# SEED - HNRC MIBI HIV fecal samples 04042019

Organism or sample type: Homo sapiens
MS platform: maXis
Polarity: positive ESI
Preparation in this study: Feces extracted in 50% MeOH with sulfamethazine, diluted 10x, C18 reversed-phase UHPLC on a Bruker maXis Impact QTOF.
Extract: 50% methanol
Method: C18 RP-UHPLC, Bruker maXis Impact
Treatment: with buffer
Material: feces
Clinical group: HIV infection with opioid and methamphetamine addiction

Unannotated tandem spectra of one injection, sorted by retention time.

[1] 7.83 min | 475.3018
214.0798:1 241.1027:1 251.0491:18 252.0511:3 307.1099:14 308.1143:3 363.1741:12 364.1755:3 419.2310:2 475.3037:100

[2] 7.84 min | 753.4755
129.0945:2 233.1924:2 493.3093:2 751.5200:1 753.4744:100

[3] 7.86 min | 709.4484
129.0904:2 130.0913:1 234.1922:1 449.2921:1 706.4977:1 709.4495:100

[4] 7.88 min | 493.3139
95.0854:4 493.3150:100

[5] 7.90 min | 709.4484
130.1014:3 133.0892:6 277.2173:7 325.2059:4 353.2693:3 379.2885:9 706.4960:3 707.4639:3 709.4482:100

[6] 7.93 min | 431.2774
147.1172:4 149.1352:6 339.2189:4 386.3801:9 387.3855:9 428.4010:21 429.4042:14 431.2766:100

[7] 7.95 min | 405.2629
293.1386:5 319.1927:9 337.2051:11 403.2829:10 405.2626:100

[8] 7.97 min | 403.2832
337.2086:16 400.3979:12 403.2828:100

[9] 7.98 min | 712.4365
89.0604:5 133.0865:6 177.1128:2 213.0961:2 709.4525:6 710.4601:3 712.4373:100

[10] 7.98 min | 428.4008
243.2126:6 386.3773:36 387.3834:18 426.3685:8 428.3980:100

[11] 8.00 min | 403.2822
155.0713:20 293.1318:24 337.1989:30 400.3937:24 403.2825:100

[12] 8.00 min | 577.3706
128.9558:2 233.1945:1 339.2928:1 519.2641:2 577.3704:100

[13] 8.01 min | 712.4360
89.0595:5 128.9542:3 668.3995:9 669.4207:5 709.4555:4 710.4433:7 712.4349:100

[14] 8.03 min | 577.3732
149.1338:4 233.1922:3 277.2182:3 519.2613:4 577.3713:100

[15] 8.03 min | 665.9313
128.9548:59 133.0870:100 240.1101:41

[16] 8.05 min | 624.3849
477.9903:4 540.0073:13 622.0289:100 624.3853:6

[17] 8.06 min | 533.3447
119.0851:2 120.9670:13 133.0842:3 164.0084:6 233.1862:2 277.2097:2 533.3438:100

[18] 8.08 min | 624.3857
477.9910:5 540.0069:12 558.0162:4 622.0289:100

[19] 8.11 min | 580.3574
177.1132:3 199.0958:2 577.3657:3 578.3967:2 580.3587:100

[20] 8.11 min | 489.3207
377.1903:6 486.3637:6 489.3197:100

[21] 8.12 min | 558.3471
163.1501:3 558.3452:100

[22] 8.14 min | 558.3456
128.9523:4 238.0958:3 333.2012:4 556.3483:5 558.3455:100

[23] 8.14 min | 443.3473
128.9544:3 165.0914:4 440.4349:3 443.3468:100

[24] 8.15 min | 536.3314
282.2745:6 497.2812:5 533.3480:8 534.3585:10 536.3328:100

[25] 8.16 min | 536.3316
120.9693:10 142.0269:8 164.0082:15 497.2730:9 533.3438:12 536.3289:100

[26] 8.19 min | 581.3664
301.2122:18 302.2113:3 581.3658:100

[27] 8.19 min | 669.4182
667.4015:8 669.4191:100

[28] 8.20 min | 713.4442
692.5574:6 693.5558:9 696.5737:7 711.4160:7 713.4454:100

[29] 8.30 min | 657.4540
309.2792:4 327.2324:4 355.2026:5 594.1657:4 657.4539:100

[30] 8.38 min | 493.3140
291.2075:5 362.1849:6 493.3139:100

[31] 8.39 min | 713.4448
327.2311:4 693.5628:5 710.4977:5 711.4258:8 711.5316:7 713.4436:100

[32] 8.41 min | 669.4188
327.2255:5 669.4177:100

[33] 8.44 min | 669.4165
667.9084:5 669.4199:100

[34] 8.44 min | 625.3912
477.9887:5 540.0064:12 622.0289:100 623.0314:26 625.3943:5

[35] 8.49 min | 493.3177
292.1876:20 493.3120:100

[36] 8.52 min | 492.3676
292.1895:49 293.1918:8 421.3315:14 492.3655:100

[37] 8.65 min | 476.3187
184.8884:7 194.0265:10 242.8483:8 250.0943:4 251.0467:13 307.1089:6 363.1699:8 458.3076:100 459.3135:39 460.3095:12 473.3860:5 474.3423:5 474.3789:4

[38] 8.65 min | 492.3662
128.9529:21 208.0441:14 292.1898:82 293.1873:16 354.0860:18 421.3209:15 492.3660:100

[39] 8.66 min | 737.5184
144.0793:4 734.4590:6 737.5178:100

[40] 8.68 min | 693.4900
226.2531:9 242.8506:3 268.2741:3 625.3950:3 676.5843:3 690.4197:10 690.9321:3 691.4863:3 693.4915:100

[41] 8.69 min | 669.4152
133.0863:3 184.8874:4 215.1812:3 667.4191:5 669.4181:100

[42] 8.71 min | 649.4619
226.2550:3 254.2101:4 268.2755:7 357.2761:3 546.8441:3 646.3969:19 646.8965:8 647.3967:4 649.4639:100

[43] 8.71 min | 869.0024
89.0594:4 133.0863:6 147.0827:3 149.0931:5 175.0972:4 221.1382:4 233.1898:4 234.1942:6 277.2141:8 313.2744:5 801.5021:3 836.4904:3 837.0059:3 865.5781:15 866.0276:5 866.5217:12 866.5893:15 869.0011:100

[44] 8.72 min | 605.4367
121.0667:3 128.9522:2 133.0883:3 184.8909:3 254.2127:3 298.2398:4 602.3644:11 602.8756:4 603.3674:5 605.4376:100

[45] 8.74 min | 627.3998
524.8243:5 525.3204:5 624.0364:49 624.3835:13 624.8895:9 625.0344:8 625.3937:100 627.4014:40

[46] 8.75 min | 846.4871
115.0751:2 117.0922:2 121.0688:2 133.0878:7 177.1140:2 233.1890:5 277.2199:5 801.4918:3 802.4999:2 811.5508:2 814.4868:3 814.9877:4 843.5643:2 844.0114:4 844.4988:6 846.4881:100

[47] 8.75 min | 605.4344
254.2139:5 287.1454:6 298.2375:12 502.8116:15 503.2960:7 601.8733:5 602.3773:25 602.8710:16 603.3679:9 603.8839:9 605.4341:100

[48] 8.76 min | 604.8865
233.1895:2 254.2135:4 298.2426:2 315.1770:2 502.8136:5 503.3145:3 601.8862:3 602.3752:12 602.8730:9 603.3675:4 604.8862:100

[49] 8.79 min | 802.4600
121.0661:1 133.0858:1 165.0933:1 177.1136:1 209.1162:1 233.1893:6 234.1946:1 277.2162:3 407.2064:1 495.2637:1 502.2672:1 581.3642:1 637.3735:1 669.4203:2 713.4481:2 757.4631:3 770.4648:3 770.9696:3 771.4672:1 799.9729:3 800.4822:4 802.4606:100

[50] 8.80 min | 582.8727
233.1897:4 480.7946:7 481.2929:4 558.0170:3 580.3538:6 580.8593:4 581.3666:66 582.8707:100

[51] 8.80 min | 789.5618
133.0868:2 144.0791:1 175.0980:1 193.1263:1 233.1928:2 278.2213:2 337.2751:2 357.2846:2 358.2842:1 397.2719:2 415.2768:3 748.4460:3 748.9562:3 749.4716:1 757.4733:1 758.4277:5 758.4793:1 758.9340:5 759.4413:2 759.9338:2 786.4008:2 789.5647:100

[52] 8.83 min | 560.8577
95.0878:4 165.0915:2 183.1764:2 298.2414:3 458.7840:4 459.2827:3 558.3447:2 558.8568:3 559.1284:3 559.3540:3 560.8580:100

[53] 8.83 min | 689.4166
133.0855:3 233.1901:9 277.2216:4 357.2827:10 633.1346:3 659.4092:3 669.5637:4 686.9509:4 687.4534:5 689.4161:100

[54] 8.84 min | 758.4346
121.0649:1 147.0833:1 149.0949:1 233.1891:5 234.1958:1 277.2171:4 363.1776:1 407.2090:2 451.2325:1 581.3691:1 669.4182:2 695.4319:1 713.4451:4 714.4471:1 715.4557:1 726.4431:2 726.9461:2 727.4491:1 739.4611:1 755.9556:3 756.4520:2 758.4333:100

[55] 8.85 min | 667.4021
121.0665:3 133.0879:1 147.0846:2 209.1164:2 216.9216:2 233.1905:3 277.2180:3 294.2087:2 295.2379:1 451.2353:2 465.2122:2 523.4890:2 524.5001:5 525.5034:3 551.3187:1 637.3849:1 664.4684:2 665.4297:3 667.4009:100

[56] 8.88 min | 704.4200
121.0650:2 147.0833:1 149.0960:2 163.1104:2 209.1169:1 233.1896:9 234.1938:2 241.1647:1 277.2190:9 363.1779:2 364.1762:1 405.2661:1 407.2021:2 451.2325:2 623.3827:1 667.3979:3 669.4172:4 670.4203:2 702.4733:1 704.4228:100

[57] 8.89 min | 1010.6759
254.2135:2 255.2157:2 298.2398:1 989.6842:1 990.6925:1 1010.6761:100

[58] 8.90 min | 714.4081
121.0673:2 133.0898:1 147.0822:2 149.0975:1 233.1913:4 271.1541:1 277.2181:4 278.2228:1 339.2725:1 407.2056:1 414.3033:1 451.2318:1 581.3655:1 625.3926:3 669.4193:4 670.4276:2 682.4200:2 682.9231:2 683.4247:1 711.9333:1 712.4297:1 714.4069:100

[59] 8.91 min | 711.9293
121.0655:20 133.0880:23 147.0821:24 165.0917:30 233.1909:100 234.1964:26 271.1560:17 277.2183:43 414.2994:19 451.2284:14 495.2606:20 581.3745:15 625.3930:22 626.4003:14 669.4208:40 670.3806:18 670.8826:18 682.4199:36 682.9266:41 683.4252:19 694.5667:15 711.9216:26

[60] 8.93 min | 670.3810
121.0667:1 147.0822:1 233.1904:3 234.1944:1 271.1522:1 277.2161:2 407.2052:1 449.2910:1 451.2346:1 493.3184:1 537.3397:1 581.3667:2 582.3670:1 607.3855:1 625.3927:3 626.3942:1 638.3970:1 638.9021:1 639.4039:1 651.4097:1 668.4025:1 670.3806:100

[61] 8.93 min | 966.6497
254.2133:3 255.2168:1 298.2402:1 945.6724:1 946.6841:1 966.6486:100

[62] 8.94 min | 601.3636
133.0892:2 147.0825:2 163.1108:2 233.1904:5 266.2882:2 277.2202:3 311.1844:2 598.4464:3 599.4626:2 601.3641:100

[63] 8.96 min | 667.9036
121.0666:22 133.0861:23 147.0822:32 149.0971:20 165.0916:18 233.1908:100 240.2692:26 277.2174:52 278.2210:26 282.2899:34 407.2047:20 449.2850:18 493.3100:23 524.5037:29 537.3325:28 581.3607:39 582.3721:16 625.3936:78 626.3937:27 638.3851:34 638.9007:22 667.9042:18
